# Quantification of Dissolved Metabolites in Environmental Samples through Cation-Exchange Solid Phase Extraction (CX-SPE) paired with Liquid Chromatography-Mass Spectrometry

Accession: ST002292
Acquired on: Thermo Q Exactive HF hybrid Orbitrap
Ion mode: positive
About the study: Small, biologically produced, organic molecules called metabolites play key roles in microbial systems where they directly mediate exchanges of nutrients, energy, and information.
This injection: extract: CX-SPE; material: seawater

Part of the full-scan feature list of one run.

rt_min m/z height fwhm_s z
2.89 179.035 1.1e5 22 -
2.89 678.997 1.1e5 19 -
2.89 397.032 9.9e4 11 -
2.89 500.922 9.2e4 14 -
2.90 258.087 4.7e5 8 1
2.90 97.040 2.7e5 14 -
2.90 397.974 1.9e5 19 -
2.90 355.934 1.7e5 18 -
2.90 257.152 1.3e5 26 -
2.90 399.972 9.6e4 18 -
3.01 69.045 6.8e5 12 1
3.06 444.380 1.7e5 428 -
3.06 130.086 1.5e5 38 -
3.08 105.045 1.2e5 11 -
3.12 175.039 9.9e4 16 -
3.25 257.152 9.2e4 7 -
3.26 91.030 2.7e5 8 -
3.28 105.045 1.1e5 16 -
3.29 124.040 2.2e5 60 -
3.34 113.071 2.1e5 37 -
3.40 105.045 1.3e5 4 -
3.48 150.113 1.0e5 18 -
3.55 120.056 1.5e5 15 -
3.55 405.200 1.0e5 119 -
3.56 105.045 1.1e5 11 -
3.65 171.084 3.1e6 15 1
3.65 153.074 1.8e6 17 1
3.65 87.056 1.9e5 9 -
3.65 479.118 1.2e5 15 1
3.69 170.100 1.5e5 21 -
3.69 292.036 9.6e4 115 -
3.70 105.045 1.2e5 7 -
3.72 173.100 1.0e5 8 -
3.73 176.001 2.5e5 5 -
3.73 172.091 1.7e5 9 -
3.73 154.080 1.3e5 11 -
3.84 91.030 3.0e5 90 -
3.86 105.045 1.2e5 9 -
3.87 75.056 3.5e5 166 -
3.89 132.102 1.2e5 8 -
3.91 150.113 9.9e5 5 1
3.91 111.092 3.8e5 5 -
3.92 116.071 9.4e5 20 1
3.95 99.056 1.7e5 195 -
3.95 230.248 1.0e5 20 1
4.06 213.094 1.2e5 55 -
4.08 257.152 9.4e4 12 -
4.09 72.081 3.5e5 55 -
4.11 110.060 1.3e5 29 -
4.20 100.076 2.3e5 33 -
4.27 88.076 7.3e5 13 1
4.28 127.073 9.1e4 6 -
4.36 115.087 1.2e5 28 -
4.63 383.153 2.2e5 31 -
4.75 445.165 4.9e5 156 1
4.75 87.056 2.0e5 43 -
4.85 105.045 1.2e5 16 -
4.91 118.087 1.8e5 132 -
4.96 273.089 3.0e5 26 -
4.97 91.030 2.8e5 18 -
5.00 125.082 4.1e5 279 -
5.05 213.094 1.3e5 9 -
5.09 96.045 1.9e6 17 1
5.11 136.062 2.2e5 19 -
5.17 105.045 1.1e5 7 -
5.22 91.030 2.6e5 9 -
5.23 530.143 1.6e5 81 -
5.36 100.076 2.0e5 45 -
5.37 81.045 1.8e5 15 -
5.42 276.196 2.7e5 270 -
5.42 269.035 1.0e5 79 -
5.43 296.046 7.4e5 235 -
5.43 116.107 1.2e5 20 -
5.45 105.045 1.1e5 11 -
5.51 227.212 9.2e4 279 -
5.52 117.114 8.2e5 69 -
5.52 180.109 6.6e5 76 -
5.52 118.087 1.8e5 19 -
5.52 105.045 1.1e5 5 -
5.60 257.153 2.4e5 71 -
5.60 136.994 1.5e5 28 -
5.62 143.084 1.7e5 5 -
5.66 265.004 3.7e5 75 -
5.71 396.395 1.0e5 92 -
5.74 678.997 1.2e5 77 -
5.75 93.041 1.7e5 228 -
5.79 80.050 9.7e4 7 -
5.80 400.244 2.3e5 227 -
5.85 383.218 4.2e5 195 -
5.85 268.014 2.5e5 81 -
5.86 91.030 2.9e5 75 -
5.86 223.977 9.5e4 78 -
5.88 615.120 1.0e5 73 1
5.88 292.014 9.7e4 71 -
5.89 313.176 1.6e5 100 -
5.89 365.207 1.3e5 210 1
5.91 213.094 2.0e5 17 -
5.94 60.058 2.8e5 125 -
5.94 81.045 2.0e5 94 -
5.96 107.967 6.2e5 72 -
